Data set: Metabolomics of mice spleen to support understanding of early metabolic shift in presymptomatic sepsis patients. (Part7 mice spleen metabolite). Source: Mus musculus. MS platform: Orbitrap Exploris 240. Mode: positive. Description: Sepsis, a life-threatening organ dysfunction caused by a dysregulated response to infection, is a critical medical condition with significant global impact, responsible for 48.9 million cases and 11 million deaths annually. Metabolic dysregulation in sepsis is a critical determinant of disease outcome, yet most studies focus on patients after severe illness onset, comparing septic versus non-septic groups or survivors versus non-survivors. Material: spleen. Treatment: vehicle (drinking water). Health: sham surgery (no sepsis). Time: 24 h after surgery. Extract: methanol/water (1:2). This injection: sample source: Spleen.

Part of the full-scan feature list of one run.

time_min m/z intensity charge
6.25 641.756 7.6e5 2
6.25 332.218 6.7e5 -
6.25 515.355 6.1e5 -
6.25 343.198 6.0e5 -
6.25 525.304 5.6e5 -
6.25 650.362 5.4e5 3
6.25 391.197 5.1e5 -
6.25 525.554 4.6e5 -
6.25 560.655 4.4e5 -
6.25 417.527 4.3e5 -
6.25 371.229 4.1e5 -
6.25 68.367 3.7e5 -
6.25 354.200 3.4e5 -
6.25 416.756 3.2e5 -
6.25 428.173 3.2e5 -
6.27 604.831 2.6e6 2
6.27 538.962 1.5e6 3
6.27 408.685 9.8e5 -
6.27 523.293 9.3e5 2
6.27 460.313 8.9e5 -
6.27 470.782 8.1e5 2
6.27 185.128 5.7e5 -
6.27 384.771 5.5e5 -
6.27 403.556 4.9e5 -
6.27 239.137 4.7e5 -
6.27 593.340 3.8e5 -
6.27 494.798 3.6e5 -
6.27 541.804 2.7e5 -
6.28 762.092 1.7e6 3
6.28 804.442 1.6e6 2
6.28 566.076 1.1e6 -
6.28 246.170 1.0e6 -
6.28 565.825 9.5e5 2
6.28 754.098 8.1e5 3
6.28 297.144 7.9e5 -
6.28 729.081 7.5e5 3
6.28 761.438 7.3e5 -
6.28 572.071 7.0e5 -
6.28 209.138 6.1e5 -
6.28 704.742 5.3e5 3
